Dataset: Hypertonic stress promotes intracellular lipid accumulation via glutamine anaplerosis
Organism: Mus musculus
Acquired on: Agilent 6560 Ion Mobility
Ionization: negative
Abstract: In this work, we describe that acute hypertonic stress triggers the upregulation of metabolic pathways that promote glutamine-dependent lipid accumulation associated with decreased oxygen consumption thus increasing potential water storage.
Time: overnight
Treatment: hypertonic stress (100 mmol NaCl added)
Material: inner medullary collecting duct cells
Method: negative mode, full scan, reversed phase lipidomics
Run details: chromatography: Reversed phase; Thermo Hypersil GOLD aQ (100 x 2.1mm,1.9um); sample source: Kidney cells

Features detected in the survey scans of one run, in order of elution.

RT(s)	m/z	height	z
647	264.9954	1.2e4	-
647	244.9958	1.1e4	-
647	403.0120	1.1e4	-
647	379.0089	1.1e4	-
648	226.9964	1.6e4	-
648	276.9962	1.4e4	-
648	509.0219	1.2e4	-
648	411.0117	1.1e4	-
648	501.0207	1.1e4	-
648	577.0261	1.1e4	-
648	605.0294	1.1e4	-
648	295.0015	1.0e4	-
648	666.5095	7.5e3	-
649	927.5358	1.4e4	1
649	331.0034	1.4e4	-
649	497.0210	1.4e4	-
649	451.0168	1.2e4	-
649	285.0011	1.2e4	-
649	224.9982	1.2e4	-
649	491.0188	1.1e4	-
649	321.0101	1.1e4	-
649	655.0342	1.1e4	-
649	292.9994	9.5e3	-
649	841.0487	8.6e3	-
650	373.0097	1.7e4	-
650	405.0142	1.6e4	-
650	301.0048	1.4e4	-
650	269.0011	1.4e4	-
650	242.9889	1.4e4	-
650	273.0094	1.3e4	-
650	431.0133	1.2e4	-
650	417.0124	1.2e4	-
650	345.0080	1.2e4	-
650	601.0287	1.1e4	-
650	305.0073	1.1e4	-
650	162.9825	1.1e4	-
650	257.0031	1.1e4	-
650	631.0292	1.1e4	-
650	425.0129	1.0e4	-
650	703.0389	1.0e4	-
650	216.9911	1.0e4	-
650	407.0102	1.0e4	-
650	743.0404	9.5e3	-
650	883.5245	7.4e3	-
651	415.0143	1.5e4	-
651	264.9911	1.2e4	-
651	337.0014	1.2e4	-
651	479.0202	1.2e4	-
651	263.0036	1.1e4	-
651	459.0176	1.0e4	-
651	745.0402	9.7e3	-
651	299.0114	9.1e3	-
651	939.0577	7.6e3	-
652	204.9909	1.5e4	-
652	383.0116	1.4e4	-
652	473.0140	1.2e4	-
652	298.9942	1.2e4	-
652	599.0264	1.1e4	-
652	441.0118	1.1e4	-
652	245.0012	1.1e4	-
652	337.0277	1.0e4	-
653	289.0062	1.3e4	-
653	515.0206	1.3e4	-
653	247.0002	1.2e4	-
653	397.0125	1.2e4	-
653	180.9906	1.0e4	-
653	567.0238	1.0e4	-
653	239.0588	1.0e4	-
653	713.0377	9.5e3	-
653	805.0454	8.8e3	-
653	538.4911	8.1e3	-
653	915.0556	7.9e3	-
654	259.0010	1.8e4	-
654	423.0108	1.5e4	-
654	359.0030	1.4e4	-
654	363.0084	1.3e4	-
654	898.5598	1.3e4	1
654	435.0131	1.2e4	-
654	533.0230	1.1e4	-
654	613.0282	1.0e4	-
654	637.0324	1.0e4	-
654	365.0124	1.0e4	-
654	695.0350	1.0e4	-
655	391.0062	1.4e4	-
655	629.0302	1.2e4	-
655	549.0224	1.1e4	-
655	671.0363	9.9e3	-
655	777.0426	9.8e3	-
655	265.0083	9.1e3	-
656	194.9895	1.6e4	-
656	280.9997	1.4e4	-
656	317.0041	1.3e4	-
656	329.0055	1.2e4	-
656	754.5022	1.2e4	1
656	419.0136	1.2e4	-
656	561.0265	1.1e4	-
656	230.9874	1.1e4	-
656	705.0379	1.0e4	-
657	357.0044	1.5e4	-
657	1173.7586	1.4e4	1
657	333.0087	1.3e4	-
657	381.0088	1.3e4	-
657	369.0073	1.2e4	-
657	769.0430	9.7e3	-
657	212.9969	9.1e3	-
658	341.0048	1.8e4	-
658	339.0068	1.6e4	-
658	505.0180	1.3e4	-
658	551.0251	1.2e4	-
658	545.0235	1.1e4	-
658	457.0164	1.1e4	-
658	495.0193	1.1e4	-
658	393.0094	9.8e3	-
659	291.0058	2.1e4	-
659	487.0188	1.4e4	-
659	483.0174	1.3e4	-
659	421.0125	1.3e4	-
659	254.9877	1.2e4	-
659	367.0089	1.2e4	-
659	579.0268	1.2e4	-
659	349.0071	1.2e4	-
659	445.0153	1.1e4	-
659	315.0059	1.0e4	-
659	846.5807	8.1e3	-
659	963.0599	7.5e3	-
660	650.4031	1.8e4	-
660	355.0128	1.5e4	-
660	680.4138	1.3e4	-
660	274.9985	1.2e4	-
660	395.0109	1.2e4	-
660	305.0072	1.1e4	-
660	565.0237	1.1e4	-
660	443.0159	1.1e4	-
660	525.0229	1.1e4	-
660	857.0504	8.5e3	-
660	437.0172	1.4e4	-
660	399.0115	1.2e4	-
660	379.0061	1.2e4	-
660	375.0059	1.2e4	-
660	385.0105	1.2e4	-
660	413.0120	1.2e4	-
660	335.0049	1.1e4	-
660	639.0336	1.1e4	-
660	279.0006	1.1e4	-
660	581.0246	1.1e4	-
660	493.0205	1.1e4	-
660	244.9984	1.1e4	-
660	553.0240	1.0e4	-
660	557.0270	1.0e4	-
660	621.0319	1.0e4	-
660	607.0307	9.7e3	-
660	214.9953	9.5e3	-
660	771.0439	9.3e3	-
660	250.9941	9.3e3	-
660	821.0475	8.7e3	-
660	853.0500	8.7e3	-
660	210.9998	8.5e3	-
660	229.0078	7.9e3	-
661	286.9995	1.4e4	-
661	242.9910	1.3e4	-
661	529.0237	1.2e4	-
661	321.0070	1.2e4	-
661	593.0292	1.2e4	-
661	511.0233	1.2e4	-
661	337.0052	1.1e4	-
661	531.0212	1.1e4	-
661	475.0186	1.1e4	-
661	721.0398	1.0e4	-
661	343.0050	9.9e3	-
661	539.0253	9.8e3	-
661	729.0397	9.6e3	-
661	681.0348	9.4e3	-
661	232.9847	9.2e3	-
661	749.0435	9.2e3	-
661	735.0417	9.2e3	-
661	799.0469	8.6e3	-
662	313.0059	1.3e4	-
662	447.0181	1.2e4	-
662	543.0255	1.1e4	-
662	583.0277	1.1e4	-
662	347.0073	1.0e4	-
662	653.0345	9.7e3	-
662	507.0202	9.5e3	-
662	811.0467	9.0e3	-
662	827.0480	8.2e3	-
662	903.0544	7.9e3	-
662	843.0519	7.7e3	-
663	569.0256	1.3e4	-
663	463.0170	1.2e4	-
663	559.0257	1.1e4	-
663	609.0297	1.0e4	-
663	767.0444	9.6e3	-
664	625.0318	1.1e4	-
664	603.0298	9.3e3	-
664	901.0539	8.7e3	-
664	923.0565	8.3e3	-
664	985.0622	7.6e3	-
665	158.9768	9.2e3	-
665	863.0514	8.6e3	-
668	1238.7707	2.1e4	1
668	538.3940	1.9e4	-
668	495.4410	1.7e4	-
668	609.4997	1.6e4	-
668	511.3985	1.4e4	-
668	539.3934	1.3e4	-
668	692.4628	1.3e4	-
668	487.2511	1.2e4	-
668	511.4353	1.1e4	-
668	399.2739	1.1e4	-
669	565.5186	2.0e4	1
669	864.5955	2.0e4	-
669	663.5852	1.9e4	-
669	459.2280	1.8e4	-
669	623.5541	1.7e4	-
669	788.5291	1.6e4	1
669	505.2629	1.6e4	-
669	869.5136	1.5e4	-
669	677.6035	1.5e4	-
669	617.3168	1.5e4	-
669	445.2427	1.5e4	-
669	577.5191	1.5e4	-
669	753.6150	1.5e4	-
669	780.5183	1.5e4	-
669	503.2841	1.5e4	-
669	717.4700	1.5e4	-
669	723.6128	1.4e4	-
669	705.4685	1.4e4	-
669	807.4975	1.4e4	-
669	447.2224	1.4e4	-
669	139.0762	1.4e4	-
669	549.3251	1.4e4	-
669	625.3399	1.4e4	-
669	661.3257	1.4e4	-
669	403.1962	1.4e4	-
669	581.3123	1.3e4	-
669	387.2010	1.3e4	-
669	633.3229	1.3e4	-
669	605.3519	1.3e4	-
669	313.2379	1.2e4	-
669	567.3078	1.2e4	-
669	723.6428	1.2e4	-
669	639.3437	1.2e4	-
669	570.2796	1.2e4	-
669	610.3043	1.2e4	-
669	477.2703	1.2e4	-
669	677.3558	1.2e4	-
669	567.4960	1.2e4	-
669	654.3313	1.2e4	-
669	567.4605	1.2e4	-
669	649.3255	1.2e4	-
669	605.2972	1.2e4	-
669	327.2529	1.1e4	-
669	626.3033	1.1e4	-
669	485.2562	1.1e4	-
669	614.3093	1.1e4	-
669	471.2579	1.1e4	-
669	473.2376	1.1e4	-
669	733.6224	1.1e4	-
669	508.4806	1.1e4	-
669	459.2550	1.1e4	-
669	863.6865	1.1e4	-
669	317.1594	1.1e4	-
669	568.2615	1.1e4	-
669	411.3472	1.1e4	-
669	339.1998	1.1e4	-
669	429.2109	1.0e4	-
669	369.3000	1.0e4	-
669	835.6805	1.0e4	-
669	509.4556	9.9e3	-
669	574.2782	9.8e3	-
669	441.3202	9.7e3	-
669	612.3100	9.6e3	-
669	299.1493	9.1e3	-
670	757.5053	2.2e4	-
670	111.0450	2.2e4	-
670	231.0872	2.2e4	-
670	581.5129	2.1e4	-
670	145.0505	2.1e4	-
670	511.3237	2.1e4	-
670	185.0813	2.0e4	-
670	709.5943	2.0e4	1
670	127.0398	1.9e4	-
670	707.6038	1.9e4	-
670	691.5867	1.8e4	-
670	553.4840	1.7e4	-
670	605.5496	1.7e4	-
670	679.6181	1.7e4	-
670	613.3175	1.7e4	-
670	677.5703	1.6e4	-
670	807.6610	1.6e4	1
670	747.3817	1.6e4	-
670	639.5552	1.6e4	-
670	823.6611	1.6e4	1
670	793.6578	1.6e4	-
670	587.3139	1.5e4	-
670	579.5324	1.5e4	-
670	806.5151	1.5e4	-
670	813.4738	1.5e4	-
670	129.0554	1.5e4	-
670	547.3103	1.5e4	-
670	273.1339	1.5e4	-
670	766.5351	1.4e4	-
670	523.5050	1.4e4	-
670	768.5535	1.4e4	-
670	779.6448	1.4e4	-
670	523.2735	1.4e4	-
670	659.3436	1.4e4	-
670	503.2454	1.4e4	-
670	601.3176	1.4e4	-
670	461.2371	1.3e4	-
670	551.2996	1.3e4	-
670	851.6870	1.3e4	-
670	559.2801	1.3e4	-
670	265.1477	1.3e4	-
670	585.3050	1.3e4	-
670	575.2886	1.3e4	-
670	517.2634	1.3e4	-
670	619.3110	1.3e4	-
670	661.5755	1.3e4	-
670	285.2067	1.3e4	-
670	549.2787	1.3e4	-
670	543.2847	1.3e4	-
670	631.3134	1.3e4	-
670	563.2326	1.3e4	-
670	609.3354	1.2e4	-
670	529.2991	1.2e4	-
670	199.0060	1.2e4	-
670	641.3437	1.2e4	-
670	791.6526	1.2e4	-
670	699.3754	1.2e4	-
670	137.0605	1.2e4	-
670	643.3394	1.2e4	-
670	583.3112	1.2e4	-
670	561.3227	1.2e4	-
670	687.3518	1.2e4	-
670	691.3570	1.2e4	-
670	649.6082	1.2e4	-
670	661.3750	1.2e4	-
670	671.3485	1.2e4	-
670	679.3609	1.2e4	-
670	721.3724	1.2e4	-
670	591.5339	1.2e4	-
670	369.2637	1.1e4	-
670	717.3801	1.1e4	-
670	143.0711	1.1e4	-
670	665.3536	1.1e4	-
670	355.2851	1.1e4	-
670	805.6538	1.1e4	-
670	597.3079	1.1e4	-
670	493.2622	1.1e4	-
670	703.3595	1.1e4	-
670	589.3562	1.1e4	-
670	623.3354	1.1e4	-
670	683.3729	1.1e4	-
670	599.3131	1.1e4	-
670	433.2419	1.1e4	-
670	501.2548	1.1e4	-
670	673.3457	1.1e4	-
670	879.6968	1.1e4	-
670	667.5860	1.1e4	-
670	697.3758	1.1e4	-
670	736.6183	1.1e4	-
670	715.3812	1.1e4	-
670	681.3673	1.1e4	-
670	525.4139	1.1e4	-
670	329.1599	1.1e4	-
670	792.5527	1.1e4	-
670	487.2874	1.1e4	-
670	539.4982	1.0e4	-
670	569.3009	1.0e4	-
670	457.2779	1.0e4	-
670	515.3198	1.0e4	-
670	573.2942	1.0e4	-
670	571.2918	1.0e4	-
670	417.2123	1.0e4	-
670	627.3323	1.0e4	-
670	389.1815	9.9e3	-
670	713.3800	9.8e3	-
670	512.2368	9.7e3	-
670	521.2939	9.6e3	-
670	477.2319	9.0e3	-
671	489.2712	2.1e4	-
671	621.5450	2.0e4	1
671	737.6226	2.0e4	1
671	749.6274	2.0e4	1
671	808.5453	1.9e4	1
671	649.5748	1.9e4	-
671	719.6173	1.8e4	1
671	431.2274	1.7e4	-
671	758.5291	1.7e4	-
671	765.6248	1.7e4	1
671	665.5660	1.7e4	-
671	871.5454	1.6e4	-
671	481.4261	1.6e4	-
671	747.6171	1.6e4	-
671	841.5099	1.6e4	-
671	563.3052	1.6e4	-
671	215.0923	1.5e4	-
671	297.1530	1.5e4	-
671	491.2837	1.5e4	-
